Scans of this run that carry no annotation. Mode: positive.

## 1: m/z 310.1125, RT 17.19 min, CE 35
peak_list:
  130.0318: 48
  164.0019: 23
  180.9623: 100
  235.0458: 12
  269.0411: 5
  282.2003: 6
  291.3636: 16
  292.0588: 55

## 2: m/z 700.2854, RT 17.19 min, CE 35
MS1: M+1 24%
peak_list:
  418.1533: 100
  476.9962: 30
  512.1770: 67
  570.9501: 69
  656.0551: 40
  682.3165: 27

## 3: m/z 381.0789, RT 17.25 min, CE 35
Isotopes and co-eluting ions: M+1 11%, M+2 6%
peak_list:
  200.9819: 59
  218.9861: 67
  247.0723: 6
  250.9569: 7
  265.0948: 6
  274.9413: 8
  306.1297: 5
  319.1530: 26
  334.3221: 5
  335.0887: 14
  335.9734: 27
  337.0369: 34
  362.2072: 27
  363.1289: 100

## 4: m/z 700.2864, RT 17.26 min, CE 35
peak_list:
  400.1639: 31
  403.1541: 23
  570.7968: 93
  571.5485: 46
  594.9788: 70
  610.9191: 100
  679.4925: 45

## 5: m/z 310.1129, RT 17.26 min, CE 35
peak_list:
  130.0233: 57
  164.0612: 27
  181.0627: 100
  235.1109: 19
  292.0958: 72

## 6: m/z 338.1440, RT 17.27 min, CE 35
peak_list:
  129.9635: 100
  201.9690: 8
  291.8384: 42
  293.7368: 7
  297.1058: 8
  320.3031: 9

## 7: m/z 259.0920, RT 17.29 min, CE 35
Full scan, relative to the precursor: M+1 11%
peak_list:
  129.9816: 100

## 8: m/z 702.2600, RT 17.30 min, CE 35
peak_list:
  448.8998: 49
  509.9672: 47
  555.4443: 100
  614.1551: 47
  683.2195: 78
  684.2980: 54

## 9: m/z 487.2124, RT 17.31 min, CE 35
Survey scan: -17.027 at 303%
peak_list:
  147.0272: 39
  295.1010: 13
  309.1039: 7
  312.6898: 17
  325.2183: 10
  337.1499: 6
  353.1641: 9
  357.9613: 66
  368.3051: 4
  371.3733: 10
  395.3950: 6
  396.7870: 76
  400.7328: 79
  401.3600: 21
  406.9364: 30
  414.9181: 4
  424.9871: 11
  441.1911: 33
  442.5018: 12
  450.9709: 16
  468.9110: 100

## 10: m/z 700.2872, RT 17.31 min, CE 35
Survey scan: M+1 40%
peak_list:
  417.9804: 67
  459.1677: 100
  477.7793: 88

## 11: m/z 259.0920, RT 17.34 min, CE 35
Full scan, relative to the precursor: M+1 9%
peak_list:
  129.9842: 100

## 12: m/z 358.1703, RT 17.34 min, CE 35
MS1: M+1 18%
peak_list:
  114.9531: 8
  208.9944: 11
  258.7606: 31
  294.3356: 20
  295.0433: 100
  312.1618: 4
  314.0168: 5
  339.8783: 8
  340.6817: 58

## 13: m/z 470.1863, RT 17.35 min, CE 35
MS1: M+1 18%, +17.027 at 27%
peak_list:
  144.8657: 16
  233.0344: 25
  245.0708: 24
  256.1404: 9
  264.1588: 10
  267.2631: 10
  291.7171: 9
  310.2408: 70
  323.1939: 7
  332.9905: 21
  337.8340: 48
  339.9165: 10
  342.1197: 11
  343.0527: 83
  374.1377: 12
  380.3671: 27
  427.1078: 27
  430.8082: 28
  435.8484: 11
  453.2848: 29
  454.1763: 100
  454.7852: 10

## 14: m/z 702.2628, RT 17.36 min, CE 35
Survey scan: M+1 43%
peak_list:
  352.0731: 33
  526.1389: 18
  535.3059: 24
  573.3423: 100
  611.9968: 22

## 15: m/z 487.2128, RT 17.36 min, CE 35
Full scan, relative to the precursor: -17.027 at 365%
peak_list:
  147.0618: 75
  277.1639: 14
  278.9183: 29
  307.1314: 17
  313.2309: 40
  342.0339: 21
  352.1262: 11
  353.1508: 16
  356.9040: 28
  358.0753: 47
  360.1872: 17
  364.7376: 20
  397.0175: 53
  398.3661: 11
  400.9698: 95
  410.3786: 9
  423.2759: 12
  425.6642: 10
  440.9609: 86
  463.6953: 33
  466.9759: 27
  468.9088: 100

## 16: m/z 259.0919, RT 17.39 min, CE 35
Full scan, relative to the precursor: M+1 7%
peak_list:
  129.9603: 100

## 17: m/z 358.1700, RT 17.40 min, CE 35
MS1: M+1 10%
peak_list:
  114.9335: 5
  209.0885: 7
  258.0412: 7
  258.8754: 29
  294.3162: 15
  295.0386: 100
  312.0726: 6
  313.9366: 6
  340.3203: 37
  341.0445: 31

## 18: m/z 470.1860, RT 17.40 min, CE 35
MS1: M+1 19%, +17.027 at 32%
peak_list:
  226.0060: 24
  245.0165: 54
  246.2525: 17
  252.1345: 14
  258.2997: 15
  263.1869: 37
  309.7334: 24
  319.9655: 17
  324.9153: 42
  339.4163: 12
  343.3109: 82
  345.1367: 12
  374.1891: 54
  382.3224: 68
  385.9096: 18
  407.3123: 29
  425.2701: 39
  426.1186: 22
  428.2798: 23
  436.1538: 31
  453.4084: 62
  454.2956: 100

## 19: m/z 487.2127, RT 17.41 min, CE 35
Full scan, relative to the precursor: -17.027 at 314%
peak_list:
  147.0494: 74
  186.0747: 13
  253.1223: 8
  281.2988: 6
  289.1021: 6
  309.1310: 6
  317.1760: 14
  353.2599: 43
  358.1424: 97
  359.1218: 14
  368.9858: 11
  382.8212: 15
  396.0466: 8
  397.2245: 36
  401.0435: 13
  415.4436: 12
  425.2303: 57
  440.8539: 100
  451.1424: 14
  468.1338: 17
  469.0181: 29
  469.8524: 25

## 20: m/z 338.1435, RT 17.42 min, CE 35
peak_list:
  129.9529: 100
  202.0220: 5
  209.0885: 7
  248.2362: 4
  292.0021: 64
  294.0473: 16
  297.1189: 8
  320.0067: 13

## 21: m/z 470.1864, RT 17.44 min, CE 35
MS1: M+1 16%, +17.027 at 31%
peak_list:
  208.7524: 5
  243.7403: 6
  245.1816: 9
  259.0711: 7
  261.9640: 42
  265.2170: 7
  280.2284: 7
  286.7542: 12
  292.0977: 4
  294.9436: 47
  312.8524: 8
  338.1401: 49
  340.9579: 100
  364.3577: 14
  366.2030: 29
  397.3733: 7
  424.3690: 10
  434.3410: 8
  451.4375: 9
  452.2741: 14
  456.4469: 15
  463.7093: 9

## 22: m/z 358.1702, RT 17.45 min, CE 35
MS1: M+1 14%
peak_list:
  114.9496: 9
  208.7870: 14
  258.1524: 16
  258.8532: 26
  295.0470: 100
  311.9550: 7
  340.0201: 17
  340.7326: 52

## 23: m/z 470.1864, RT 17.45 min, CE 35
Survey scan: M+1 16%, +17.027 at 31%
peak_list:
  245.0813: 100
  273.8821: 10
  277.1183: 10
  292.2222: 15
  295.2552: 14
  309.7752: 30
  310.3777: 12
  330.2460: 14
  338.3297: 23
  339.2052: 29
  343.1108: 86
  365.8432: 77
  368.2894: 31
  374.2074: 12
  387.1754: 10
  391.2098: 15
  425.0602: 44
  425.9503: 60
  427.2324: 12
  441.2754: 14
  453.5509: 28
  454.2630: 83

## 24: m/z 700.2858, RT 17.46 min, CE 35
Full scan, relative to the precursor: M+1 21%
peak_list:
  449.0460: 40
  522.1074: 12
  535.0961: 26
  537.4017: 23
  555.4818: 29
  569.8173: 13
  573.1817: 100
  606.3032: 76
  684.8854: 24

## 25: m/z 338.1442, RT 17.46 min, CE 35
peak_list:
  130.0227: 100
  175.8913: 5
  201.9802: 6
  208.8355: 9
  291.8736: 46
  294.0033: 6
  320.1621: 14

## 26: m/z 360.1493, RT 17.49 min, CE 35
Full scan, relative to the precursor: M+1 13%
peak_list:
  126.9933: 5
  180.1171: 6
  198.0873: 6
  258.9556: 5
  289.0295: 14
  295.1276: 4
  306.8406: 12
  324.1803: 11
  324.8456: 100
  341.3563: 4
  342.1845: 15
  342.8609: 63

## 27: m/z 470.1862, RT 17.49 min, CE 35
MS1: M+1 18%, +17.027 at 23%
peak_list:
  209.0617: 11
  262.2529: 22
  292.3065: 7
  294.8184: 26
  321.7917: 14
  337.8860: 55
  340.9792: 100
  366.2651: 12
  370.1273: 16
  379.3684: 4
  405.2804: 9
  411.3979: 18
  424.3213: 16
  452.3362: 35

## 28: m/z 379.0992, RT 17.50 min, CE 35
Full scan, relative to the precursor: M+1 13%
peak_list:
  181.0523: 54
  181.9878: 10
  247.1212: 29
  272.9425: 19
  275.1921: 6
  288.8975: 6
  302.7270: 5
  306.1629: 9
  313.3763: 11
  317.2140: 5
  318.2553: 13
  331.2733: 13
  333.2806: 23
  334.9259: 11
  336.3273: 6
  346.1555: 5
  360.1817: 48
  361.1259: 100
  373.0866: 12

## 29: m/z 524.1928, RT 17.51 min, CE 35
peak_list:
  165.0936: 18
  182.1179: 100
  344.0030: 5
  395.2225: 15

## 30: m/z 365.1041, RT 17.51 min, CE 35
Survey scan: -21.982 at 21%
peak_list:
  185.0508: 61
  202.9991: 100
  216.9540: 5
  305.0211: 4
  319.0543: 11
  329.1993: 4
  347.1111: 22

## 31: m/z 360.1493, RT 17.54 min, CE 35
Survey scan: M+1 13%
peak_list:
  144.9912: 4
  162.8393: 6
  180.1218: 5
  198.0429: 6
  258.7405: 5
  276.7767: 6
  288.9821: 19
  295.9068: 5
  300.0648: 4
  306.9333: 11
  313.9561: 4
  324.1232: 11
  324.9503: 100
  342.0215: 22
  342.9732: 79

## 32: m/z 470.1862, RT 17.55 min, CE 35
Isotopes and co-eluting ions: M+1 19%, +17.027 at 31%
peak_list:
  182.2369: 7
  193.2062: 6
  209.0392: 26
  226.2217: 8
  260.7417: 5
  262.0007: 49
  295.1532: 6
  305.7587: 14
  308.0590: 7
  323.1302: 14
  337.1583: 24
  338.0638: 68
  341.1595: 100
  350.0413: 20
  361.2516: 16
  365.9894: 33
  379.2218: 7
  409.4679: 16
  424.0191: 30
  426.2984: 7
  434.2029: 7
  451.8345: 41

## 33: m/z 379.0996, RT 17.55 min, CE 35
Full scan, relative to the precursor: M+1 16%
peak_list:
  181.0184: 35
  203.2194: 7
  215.9509: 5
  247.1386: 40
  248.9831: 5
  254.1912: 8
  255.0231: 10
  273.0071: 7
  275.1480: 11
  279.0862: 5
  288.0589: 15
  293.3454: 8
  305.2274: 8
  314.0718: 5
  315.3087: 6
  317.1231: 16
  323.1553: 9
  333.1758: 13
  336.1158: 7
  355.8134: 6
  361.2512: 100
  362.0882: 8

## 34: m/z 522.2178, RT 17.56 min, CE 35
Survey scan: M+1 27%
peak_list:
  165.0515: 23
  182.0090: 100
  393.0683: 17
  504.2379: 5

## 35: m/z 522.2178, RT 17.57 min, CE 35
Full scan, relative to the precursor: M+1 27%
peak_list:
  165.0301: 20
  182.0553: 100
  362.0497: 5
  394.9545: 32

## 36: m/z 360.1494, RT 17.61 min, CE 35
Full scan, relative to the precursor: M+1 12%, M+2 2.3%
peak_list:
  162.9312: 5
  179.9973: 6
  198.1228: 7
  288.9005: 15
  299.9534: 5
  306.9086: 12
  314.2062: 4
  324.2382: 14
  324.9661: 100
  341.8448: 12
  342.8755: 75

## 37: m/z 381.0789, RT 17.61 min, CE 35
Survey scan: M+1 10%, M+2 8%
peak_list:
  201.0202: 43
  218.9541: 81
  239.1716: 5
  247.0109: 9
  251.2341: 9
  256.9419: 7
  275.0292: 11
  277.0656: 5
  291.0684: 5
  306.2916: 5
  307.3799: 4
  316.1014: 5
  319.2188: 9
  334.1148: 7
  335.1171: 9
  336.0490: 23
  337.1557: 16
  345.1868: 15
  362.4243: 15
  363.0522: 100
  363.7834: 5

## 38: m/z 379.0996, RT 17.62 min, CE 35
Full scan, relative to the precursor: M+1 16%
peak_list:
  180.9733: 100
  182.0791: 11
  231.0372: 7
  247.1205: 66
  250.0245: 26
  272.2497: 12
  273.0621: 20
  274.9130: 10
  288.0400: 25
  288.9629: 20
  304.3522: 10
  313.3055: 17
  314.1248: 31
  314.7912: 20
  316.2196: 23
  316.8344: 10
  332.9681: 19
  333.8138: 9
  335.1251: 22
  343.3214: 14
  360.0709: 41
  361.0858: 85

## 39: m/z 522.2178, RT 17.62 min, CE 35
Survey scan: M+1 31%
peak_list:
  164.9905: 13
  182.0318: 100
  393.0510: 8

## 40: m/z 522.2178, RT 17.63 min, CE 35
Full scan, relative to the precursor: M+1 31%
peak_list:
  165.0404: 16
  182.0791: 100
  395.1158: 18

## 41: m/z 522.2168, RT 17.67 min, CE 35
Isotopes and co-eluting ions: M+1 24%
peak_list:
  164.9994: 15
  182.0363: 100
  393.1171: 6

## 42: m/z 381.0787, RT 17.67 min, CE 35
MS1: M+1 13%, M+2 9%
peak_list:
  191.0842: 5
  200.9958: 70
  217.0711: 5
  218.9284: 86
  233.1248: 6
  251.1050: 9
  275.2745: 7
  278.2628: 7
  291.0773: 17
  318.2145: 4
  333.9512: 13
  335.0097: 8
  336.1515: 36
  337.0972: 31
  345.0479: 17
  347.9475: 5
  362.3883: 30
  363.1183: 100

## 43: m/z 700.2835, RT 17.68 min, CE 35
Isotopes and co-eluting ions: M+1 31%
peak_list:
  478.3692: 96
  497.1415: 96
  501.1326: 81
  566.1159: 100

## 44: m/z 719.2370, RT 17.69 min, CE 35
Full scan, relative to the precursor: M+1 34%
peak_list:
  348.0745: 54
  527.0947: 26
  542.2930: 62
  543.4330: 38
  553.1575: 100
  557.2479: 45

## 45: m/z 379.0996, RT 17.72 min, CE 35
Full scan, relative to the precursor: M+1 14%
peak_list:
  147.0664: 6
  201.0449: 75
  219.0867: 54
  225.1043: 12
  251.1836: 18
  252.0693: 13
  264.0118: 8
  276.0359: 5
  277.1221: 5
  283.3159: 6
  289.8346: 6
  291.0076: 14
  316.1370: 8
  319.1061: 11
  333.8477: 4
  335.1704: 22
  336.2020: 25
  337.0726: 18
  341.1607: 7
  345.1966: 15
  362.3263: 40
  363.1303: 100

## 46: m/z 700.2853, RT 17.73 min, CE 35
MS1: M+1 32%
peak_list:
  460.2459: 39
  489.2538: 21
  535.1735: 35
  570.8989: 43
  604.5012: 100
  625.4841: 19
  656.0157: 29
  682.5004: 21

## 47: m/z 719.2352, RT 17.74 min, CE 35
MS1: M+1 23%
peak_list:
  392.8811: 19
  439.0586: 89
  472.3516: 15
  538.2198: 19
  549.2778: 28
  553.0972: 12
  572.7347: 56
  587.3508: 13
  607.3267: 25
  622.1040: 23
  673.5033: 43
  683.4611: 99
  690.0575: 24
  700.3320: 15
  701.3569: 100

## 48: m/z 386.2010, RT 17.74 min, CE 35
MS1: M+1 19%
peak_list:
  126.9761: 12
  161.0718: 10
  163.1194: 13
  164.9707: 28
  182.1282: 100
  206.0425: 20
  228.9837: 7
  254.0539: 13
  259.2145: 22
  280.0622: 18
  282.2587: 27
  292.0042: 11
  295.0924: 42
  295.7827: 9
  321.2885: 11
  340.4068: 11
  342.3928: 11
  344.9824: 7
  358.0680: 23
  362.9153: 21
  368.1282: 41
  369.0962: 21

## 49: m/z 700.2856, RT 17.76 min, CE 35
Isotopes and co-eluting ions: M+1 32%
peak_list:
  368.6522: 42
  523.4897: 12
  530.1941: 100
  636.1650: 36
  653.3080: 21
  681.4095: 64

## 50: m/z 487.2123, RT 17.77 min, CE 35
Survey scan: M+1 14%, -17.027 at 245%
peak_list:
  146.0170: 7
  146.9733: 100
  312.8315: 41
  327.0463: 8
  349.3030: 9
  353.2195: 8
  357.3884: 15
  358.1264: 50
  380.2158: 11
  383.3299: 24
  387.1364: 9
  395.2501: 15
  396.8987: 45
  401.0027: 24
  422.7535: 13
  424.9601: 8
  438.8200: 15
  441.1043: 19
  443.2248: 24
  453.1068: 9
  469.0460: 56
  469.6685: 13

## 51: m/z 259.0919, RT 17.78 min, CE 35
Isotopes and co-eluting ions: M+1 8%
peak_list:
  130.0373: 100

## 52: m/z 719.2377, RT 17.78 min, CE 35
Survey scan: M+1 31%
peak_list:
  422.0546: 88
  449.0969: 100
  527.1926: 100
  536.8292: 90
  556.8536: 55
  590.5820: 44

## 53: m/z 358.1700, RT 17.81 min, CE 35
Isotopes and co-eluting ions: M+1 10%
peak_list:
  114.9758: 9
  208.8595: 14
  258.2035: 9
  258.9210: 36
  294.3444: 23
  295.0001: 100
  340.7709: 54

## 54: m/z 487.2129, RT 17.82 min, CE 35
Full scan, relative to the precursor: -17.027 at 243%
peak_list:
  147.0057: 100
  265.0944: 16
  266.3234: 9
  305.7658: 7
  306.9882: 12
  310.7513: 6
  312.9283: 24
  318.9393: 6
  325.3019: 12
  358.3165: 8
  365.2042: 6
  372.1519: 5
  383.2710: 9
  389.1283: 5
  394.8321: 7
  397.2808: 12
  399.1183: 9
  422.9472: 5
  440.1981: 14
  441.1548: 15
  468.8864: 15

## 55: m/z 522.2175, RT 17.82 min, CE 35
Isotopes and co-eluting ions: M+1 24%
peak_list:
  165.0737: 14
  165.9666: 14
  182.0250: 100
  182.9924: 58
  315.0376: 6
  394.0126: 18
  505.0539: 5

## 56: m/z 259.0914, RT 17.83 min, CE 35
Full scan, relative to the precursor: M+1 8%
peak_list:
  129.9757: 100

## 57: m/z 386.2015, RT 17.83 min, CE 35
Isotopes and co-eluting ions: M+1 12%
peak_list:
  135.9374: 23
  181.9783: 63
  216.0727: 11
  223.7466: 13
  230.0826: 11
  258.9904: 32
  275.8429: 10
  282.0036: 11
  283.0685: 16
  295.0435: 22
  296.1500: 21
  300.9300: 11
  305.1908: 12
  324.2893: 23
  325.1059: 11
  340.1701: 32
  340.8076: 11
  342.0182: 27
  345.1042: 25
  350.3123: 11
  358.3248: 13
  368.1020: 100

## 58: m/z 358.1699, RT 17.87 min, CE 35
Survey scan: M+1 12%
peak_list:
  114.8769: 6
  208.9029: 11
  258.7599: 29
  294.8473: 100
  340.0240: 8
  340.7454: 43

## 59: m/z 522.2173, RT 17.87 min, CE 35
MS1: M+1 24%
peak_list:
  165.0863: 10
  182.0456: 100
  182.9895: 46
  394.1270: 23
  505.3188: 4

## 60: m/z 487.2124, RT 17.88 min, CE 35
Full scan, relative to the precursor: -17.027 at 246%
peak_list:
  147.0167: 92
  175.1623: 10
  289.2887: 5
  313.1528: 22
  317.0839: 8
  349.2169: 6
  352.1363: 8
  352.9582: 26
  358.2339: 72
  365.0490: 25
  373.3608: 5
  383.0674: 33
  387.0669: 22
  392.9016: 15
  397.1446: 100
  413.1841: 6
  439.2942: 15
  441.1911: 19
  443.2034: 6
  469.1009: 68

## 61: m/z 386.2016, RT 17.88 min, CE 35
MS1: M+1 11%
peak_list:
  127.0752: 7
  164.9788: 21
  182.0433: 100
  188.9627: 8
  258.2118: 23
  259.0850: 7
  282.2578: 53
  290.3253: 9
  294.9493: 79
  295.7688: 14
  296.9223: 38
  300.1035: 6
  302.0806: 13
  304.6694: 31
  314.3529: 12
  342.0584: 21
  366.2231: 8
  367.9884: 26
  369.1585: 7
  374.9357: 11
  376.9512: 17
  377.8901: 29

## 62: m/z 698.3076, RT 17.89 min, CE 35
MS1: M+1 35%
peak_list:
  414.8865: 97
  461.7039: 58
  489.7733: 26
  615.8298: 36
  653.8742: 100
  680.5446: 45

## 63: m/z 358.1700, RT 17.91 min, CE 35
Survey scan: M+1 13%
peak_list:
  114.9474: 9
  208.8116: 12
  258.1014: 8
  258.9459: 34
  294.2902: 14
  294.9479: 100
  339.7267: 8
  340.7964: 53

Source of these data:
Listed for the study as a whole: Petroselinum crispum, blank sample
Acquired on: LTQ-FT (Thermo Fisher Scientific)
Run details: tissue: root; cultivar: Paramount; organism: Petroselinum crispum; treatment: cultivation shelf grown, 34S labeled
Study: LC-MS analysis of parsley
Accession: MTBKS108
